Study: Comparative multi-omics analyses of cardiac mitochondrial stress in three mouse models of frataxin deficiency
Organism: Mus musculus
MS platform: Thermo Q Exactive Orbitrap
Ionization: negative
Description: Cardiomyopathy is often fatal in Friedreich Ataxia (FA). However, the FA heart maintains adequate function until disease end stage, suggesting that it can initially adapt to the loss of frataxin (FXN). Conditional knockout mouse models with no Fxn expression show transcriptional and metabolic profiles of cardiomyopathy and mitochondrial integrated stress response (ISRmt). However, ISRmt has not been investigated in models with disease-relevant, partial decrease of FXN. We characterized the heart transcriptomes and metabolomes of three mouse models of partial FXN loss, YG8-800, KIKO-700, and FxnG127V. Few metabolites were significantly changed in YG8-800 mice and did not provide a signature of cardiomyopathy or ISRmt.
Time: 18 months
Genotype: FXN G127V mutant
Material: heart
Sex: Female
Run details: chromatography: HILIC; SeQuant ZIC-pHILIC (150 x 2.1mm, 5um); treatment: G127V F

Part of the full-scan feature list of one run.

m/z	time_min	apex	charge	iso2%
196.025	8.53	1.3e4	-	-
206.974	8.55	3.0e4	-	-
128.040	8.55	2.5e4	-	-
128.030	8.55	2.3e4	-	-
309.015	8.55	2.0e4	-	-
147.963	8.55	1.8e4	-	-
305.023	8.55	1.6e4	-	-
211.082	8.55	1.6e4	-	-
225.994	8.55	1.5e4	-	-
175.051	8.55	1.5e4	-	-
125.061	8.55	1.4e4	-	-
204.000	8.57	9.6e4	-	-
213.013	8.57	6.0e4	-	-
237.008	8.57	2.7e4	-	-
244.985	8.57	2.1e4	-	-
130.060	8.57	2.0e4	-	-
228.084	8.57	2.0e4	-	-
119.025	8.57	1.6e4	-	-
159.041	8.57	1.5e4	-	-
205.997	8.57	1.3e4	-	-
181.009	8.57	1.3e4	-	-
210.038	8.59	4.1e4	-	-
361.012	8.59	1.5e4	-	-
250.145	8.59	1.2e4	-	-
213.124	8.61	4.4e4	-	-
202.029	8.61	4.3e4	-	-
286.024	8.61	3.7e4	-	-
456.995	8.61	3.1e4	-	-
377.966	8.61	2.8e4	-	-
168.066	8.61	2.3e4	-	-
263.117	8.61	2.3e4	-	-
443.992	8.61	2.0e4	-	-
290.136	8.61	2.0e4	-	-
177.034	8.61	1.6e4	-	-
241.217	8.61	1.6e4	-	-
154.993	8.61	1.6e4	-	-
173.057	8.61	1.4e4	-	-
151.021	8.61	1.3e4	-	-
154.026	8.63	3.6e4	-	-
148.970	8.63	2.5e4	-	-
343.037	8.63	2.4e4	-	-
368.027	8.63	1.9e4	-	-
119.039	8.63	1.8e4	-	-
145.041	8.63	1.4e4	-	-
459.969	8.63	1.4e4	-	-
523.020	8.63	1.4e4	-	-
359.015	8.65	9.7e4	-	-
441.017	8.65	3.8e4	-	-
219.007	8.65	3.7e4	-	-
143.021	8.65	3.2e4	-	-
383.983	8.65	2.8e4	-	-
300.009	8.65	2.3e4	-	-
284.030	8.65	2.1e4	-	-
199.134	8.65	1.5e4	-	-
269.212	8.65	1.5e4	-	-
200.020	8.65	1.3e4	-	-
141.056	8.67	2.8e4	-	-
177.967	8.67	2.5e4	-	-
204.026	8.67	1.7e4	-	-
101.981	8.70	1.6e4	-	-
105.044	8.70	1.3e4	-	-
195.045	8.72	3.4e4	-	-
381.083	8.72	1.5e4	-	-
135.056	8.72	1.3e4	-	-
83.014	8.72	1.3e4	-	-
155.010	8.74	9.0e4	-	-
125.900	8.74	2.3e4	-	-
114.002	8.74	2.2e4	-	-
149.036	8.74	1.9e4	-	-
202.987	8.76	8.4e4	-	-
187.010	8.76	4.8e4	-	-
320.062	8.76	1.5e4	-	-
127.034	8.76	1.5e4	-	-
283.078	8.78	2.4e4	-	-
161.010	8.78	2.3e4	-	-
112.056	8.78	1.2e4	-	-
149.989	8.80	3.7e4	-	-
187.109	8.80	2.3e4	-	-
177.034	8.80	1.9e4	-	-
131.010	8.80	1.7e4	-	-
141.067	8.80	1.6e4	-	-
153.056	8.80	1.5e4	-	-
186.002	8.80	1.5e4	-	-
127.001	8.82	1.2e5	-	-
154.026	8.82	4.5e4	-	-
186.041	8.82	1.4e4	-	-
144.981	8.82	1.4e4	-	-
381.224	8.84	7.6e4	-	-
89.003	8.84	6.5e4	-	-
99.045	8.84	4.4e4	-	-
259.013	8.84	3.5e4	-	-
250.129	8.84	2.9e4	-	-
542.329	8.84	2.8e4	-	-
119.039	8.84	1.9e4	-	-
243.062	8.84	1.4e4	-	-
193.062	8.84	1.3e4	-	-
190.036	8.86	7.8e4	-	-
378.108	8.86	5.5e4	-	-
198.072	8.86	5.3e4	-	-
362.131	8.86	4.2e4	-	-
183.027	8.86	4.0e4	-	-
169.098	8.86	3.8e4	-	-
144.103	8.86	3.7e4	-	-
228.009	8.86	3.3e4	-	-
540.350	8.86	3.1e4	-	-
379.245	8.86	3.0e4	-	-
180.034	8.86	2.1e4	-	-
72.009	8.86	2.0e4	-	-
163.999	8.86	1.9e4	-	-
225.055	8.86	1.8e4	-	-
360.151	8.86	1.7e4	-	-
191.010	8.86	1.5e4	-	-
249.109	8.86	1.4e4	-	-
226.012	8.88	1.0e5	-	-
302.122	8.88	9.4e4	1	-
210.983	8.88	6.8e4	-	-
187.072	8.88	5.3e4	-	-
166.054	8.88	2.5e4	-	-
204.124	8.88	2.1e4	-	-
132.066	8.88	1.9e4	-	-
141.023	8.88	1.9e4	-	-
109.001	8.88	1.8e4	-	-
125.047	8.88	1.7e4	-	-
154.037	8.88	1.7e4	-	-
175.025	8.88	1.6e4	-	-
138.067	8.88	1.2e4	-	-
199.072	8.90	1.2e5	-	-
299.092	8.90	9.8e4	-	-
209.030	8.90	5.1e4	-	-
201.088	8.90	3.3e4	-	-
171.077	8.90	2.7e4	-	-
182.013	8.90	2.7e4	-	-
300.143	8.90	2.6e4	-	-
376.129	8.90	2.5e4	-	-
256.059	8.90	1.8e4	-	-
243.036	8.90	1.8e4	-	-
94.972	8.92	8.5e4	-	-
341.171	8.92	4.2e4	-	-
211.036	8.92	1.7e4	-	-
429.050	8.92	1.4e4	-	-
130.014	8.94	3.4e4	-	-
198.090	8.94	3.1e4	-	-
208.119	8.94	2.2e4	-	-
460.112	8.94	1.9e4	-	-
175.051	8.94	1.9e4	-	-
166.026	8.94	1.7e4	-	-
159.041	8.94	1.2e4	-	-
215.033	8.96	1.1e5	-	-
343.187	8.96	2.8e4	-	-
308.116	8.96	2.7e4	-	-
192.023	8.96	2.2e4	-	-
207.044	8.96	2.1e4	-	-
185.057	8.96	2.0e4	-	-
83.014	8.96	1.9e4	-	-
143.054	8.96	1.6e4	-	-
248.130	8.96	1.6e4	-	-
158.127	8.96	1.6e4	-	-
174.012	8.96	1.6e4	-	-
423.174	8.96	1.5e4	-	-
249.126	8.98	7.0e4	-	-
138.031	8.98	5.0e4	-	-
217.029	8.98	3.9e4	-	-
201.113	8.98	2.5e4	-	-
171.041	8.98	2.2e4	-	-
173.057	8.98	2.1e4	-	-
165.041	8.98	1.7e4	-	-
153.067	8.98	1.7e4	-	-
166.072	9.01	1.1e5	-	-
98.967	9.01	8.0e4	-	-
262.069	9.01	7.6e4	-	-
112.988	9.01	5.8e4	-	-
338.056	9.01	3.7e4	-	-
184.028	9.01	2.0e4	-	-
231.036	9.01	1.8e4	-	-
177.047	9.01	1.8e4	-	-
107.025	9.01	1.3e4	-	-
113.061	9.03	5.9e4	-	-
272.054	9.03	2.2e4	-	-
242.052	9.03	1.8e4	-	-
160.040	9.03	1.8e4	-	-
196.025	9.03	1.5e4	-	-
138.023	9.05	1.2e5	-	-
181.085	9.05	2.1e4	-	-
144.981	9.05	1.8e4	-	-
344.072	9.05	1.7e4	-	-
144.992	9.05	1.4e4	-	-
176.057	9.05	1.4e4	-	-
219.992	9.05	1.3e4	-	-
365.031	9.07	6.4e4	-	-
256.996	9.07	3.5e4	-	-
343.037	9.07	3.3e4	-	-
200.068	9.07	3.3e4	-	-
172.958	9.07	2.6e4	-	-
246.057	9.07	2.2e4	-	-
255.019	9.07	2.2e4	-	-
420.059	9.07	2.0e4	-	-
425.040	9.07	1.9e4	-	-
185.045	9.07	1.6e4	-	-
135.056	9.07	1.6e4	-	-
158.040	9.09	7.6e4	-	-
135.031	9.09	7.2e4	-	-
441.018	9.09	6.0e4	1	-
118.969	9.09	5.3e4	-	-
92.928	9.09	4.9e4	-	-
94.925	9.09	3.6e4	-	-
188.905	9.09	3.3e4	-	-
463.012	9.09	2.7e4	-	-
322.078	9.09	2.4e4	-	-
517.004	9.09	1.6e4	-	-
234.976	9.09	1.6e4	-	-
118.030	9.09	1.4e4	-	-
115.023	9.09	1.3e4	-	-
172.830	9.11	4.9e4	-	-
132.982	9.11	4.7e4	-	-
149.010	9.11	2.9e4	-	-
174.828	9.11	2.2e4	-	-
111.045	9.11	1.8e4	-	-
100.012	9.11	1.7e4	-	-
161.010	9.11	1.6e4	-	-
197.057	9.11	1.6e4	-	-
180.098	9.11	1.5e4	-	-
150.948	9.11	1.5e4	-	-
338.998	9.11	1.5e4	-	-
237.098	9.11	1.5e4	-	-
599.007	9.11	1.4e4	-	-
263.012	9.11	1.3e4	-	-
170.833	9.13	9.6e4	-	-
121.944	9.13	4.1e4	-	-
523.020	9.13	3.1e4	-	-
300.009	9.13	2.7e4	-	-
138.039	9.13	1.8e4	-	-
257.019	9.13	1.3e4	-	-
178.978	9.15	4.7e4	-	-
350.947	9.15	1.3e4	-	-
416.973	9.15	1.2e4	-	-
176.981	9.17	9.0e4	-	-
374.992	9.17	8.8e4	-	-
168.836	9.17	7.0e4	-	-
194.955	9.17	4.6e4	-	-
284.030	9.17	3.5e4	-	-
285.026	9.17	2.9e4	-	-
187.047	9.17	2.7e4	-	-
538.998	9.17	2.3e4	-	-
217.014	9.17	1.8e4	-	-
162.056	9.17	1.7e4	-	-
146.063	9.17	1.6e4	-	-
282.981	9.17	1.5e4	-	-
218.103	9.17	1.4e4	-	-
145.041	9.17	1.3e4	-	-
381.009	9.19	8.7e4	-	-
168.078	9.19	7.5e4	-	-
456.995	9.19	4.6e4	-	-
274.962	9.19	4.4e4	-	-
243.062	9.19	1.5e4	-	-
317.018	9.19	1.3e4	-	-
115.022	9.19	1.3e4	-	-
206.994	9.21	2.2e4	-	-
182.950	9.21	2.2e4	-	-
137.967	9.21	2.1e4	-	-
334.970	9.21	1.9e4	-	-
216.994	9.21	1.7e4	-	-
173.118	9.21	1.7e4	-	-
429.126	9.21	1.7e4	-	-
260.981	9.21	1.4e4	-	-
167.021	9.21	1.2e4	-	-
159.077	9.23	3.6e4	-	-
168.041	9.23	1.8e4	-	-
186.041	9.23	1.6e4	-	-
163.999	9.23	1.4e4	-	-
132.030	9.25	5.4e4	-	-
89.047	9.25	5.0e4	-	-
209.969	9.25	4.4e4	-	-
145.062	9.25	3.4e4	-	-
141.023	9.25	1.9e4	-	-
340.987	9.25	1.7e4	-	-
158.034	9.25	1.7e4	-	-
170.082	9.25	1.6e4	-	-
89.033	9.25	1.4e4	-	-
200.056	9.25	1.2e4	-	-
149.045	9.28	5.5e4	-	-
318.932	9.28	2.8e4	-	-
108.997	9.28	2.2e4	-	-
125.001	9.28	1.7e4	-	-
110.044	9.28	1.3e4	-	-
173.093	9.30	1.1e5	-	-
239.040	9.30	8.3e4	-	-
193.013	9.30	2.5e4	-	-
214.996	9.32	3.3e4	-	-
258.984	9.32	2.7e4	-	-
97.004	9.32	2.3e4	-	-
216.992	9.32	1.8e4	-	-
106.041	9.32	1.2e4	-	-
114.031	9.34	6.1e4	-	-
119.039	9.34	1.7e4	-	-
141.067	9.34	1.3e4	-	-
192.088	9.36	1.1e5	-	-
220.032	9.36	3.0e4	-	-
321.043	9.36	2.8e4	-	-
242.014	9.36	2.6e4	-	-
190.072	9.36	2.0e4	-	-
159.041	9.36	1.9e4	-	-
119.025	9.36	1.6e4	-	-
276.959	9.36	1.6e4	-	-
236.992	9.36	1.6e4	-	-
168.005	9.36	1.2e4	-	-
171.066	9.38	1.2e5	-	-
417.571	9.38	1.8e4	-	-
211.036	9.38	1.7e4	-	-
419.064	9.38	1.7e4	-	-
149.945	9.38	1.5e4	-	-
266.089	9.38	1.5e4	-	-
173.057	9.40	2.5e4	-	-
127.076	9.40	2.1e4	-	-
140.010	9.40	1.8e4	-	-
186.077	9.40	1.7e4	-	-
381.051	9.40	1.6e4	-	-
199.097	9.40	1.5e4	-	-
213.067	9.40	1.2e4	-	-
315.026	9.43	2.1e4	-	-
241.093	9.43	1.6e4	-	-
111.045	9.43	1.6e4	-	-
316.116	9.43	1.4e4	-	-
127.999	9.43	1.4e4	-	-
479.031	9.43	1.3e4	-	-
243.062	9.43	1.2e4	-	-
366.033	9.43	1.2e4	-	-
139.040	9.45	2.6e4	-	-
318.096	9.45	2.6e4	-	-
345.115	9.45	1.6e4	-	-
154.993	9.45	1.6e4	-	-
206.046	9.45	1.4e4	-	-
244.067	9.47	7.4e4	-	-
383.114	9.47	2.4e4	-	-
282.119	9.47	2.3e4	-	-
204.000	9.47	2.0e4	-	-
168.034	9.47	1.6e4	-	-
260.981	9.47	1.2e4	-	-
166.062	9.47	1.2e4	-	-
150.948	9.47	1.2e4	-	-
135.031	9.49	6.9e4	-	-
119.039	9.49	1.6e4	-	-
106.041	9.49	1.5e4	-	-
135.056	9.49	1.3e4	-	-
208.054	9.49	1.2e4	-	-
257.055	9.49	1.2e4	-	-
109.008	9.51	2.5e4	-	-
177.048	9.51	2.3e4	-	-
196.029	9.51	2.2e4	-	-
141.012	9.51	1.6e4	-	-
167.021	9.51	1.6e4	-	-
171.029	9.51	1.5e4	-	-
218.103	9.51	1.4e4	-	-
185.057	9.51	1.3e4	-	-
136.991	9.51	1.3e4	-	-
134.895	9.53	8.3e4	-	-
238.050	9.53	2.5e4	-	-
125.900	9.53	1.9e4	-	-
340.987	9.53	1.6e4	-	-
137.940	9.53	1.4e4	-	-
175.072	9.56	1.9e4	-	-
99.006	9.58	8.8e4	-	-
149.988	9.58	4.2e4	-	-
235.953	9.58	3.4e4	-	-
109.000	9.58	2.7e4	-	-
110.001	9.58	2.6e4	-	-
109.001	9.58	2.3e4	-	-
160.040	9.58	2.1e4	-	-
352.105	9.58	1.8e4	-	-
119.031	9.58	1.5e4	-	-
143.054	9.58	1.5e4	-	-
132.868	9.58	1.3e4	-	-
150.042	9.60	2.5e4	-	-
164.039	9.62	4.7e4	-	-
202.029	9.62	2.9e4	-	-
305.023	9.62	2.9e4	-	-
208.935	9.62	2.5e4	-	-
178.973	9.62	1.6e4	-	-
191.010	9.62	1.2e4	-	-
356.965	9.64	2.5e4	-	-
135.031	9.67	5.6e4	-	-
194.906	9.67	3.5e4	-	-
447.035	9.67	2.2e4	-	-
146.082	9.67	2.2e4	-	-
301.981	9.67	2.1e4	-	-
263.012	9.67	1.8e4	-	-
128.031	9.67	1.7e4	-	-
806.131	9.67	1.7e4	-	-
198.975	9.67	1.6e4	-	-
300.076	9.67	1.4e4	-	-
784.149	9.69	1.1e5	1	-
223.020	9.69	9.1e4	-	-
246.981	9.69	2.2e4	-	-
391.571	9.69	1.9e4	-	-
116.928	9.71	7.4e4	-	-
136.892	9.71	3.2e4	-	-
275.054	9.71	2.7e4	-	-
125.900	9.71	2.4e4	-	-
314.084	9.71	2.0e4	-	-
171.041	9.71	1.5e4	-	-
357.079	9.71	1.4e4	-	-
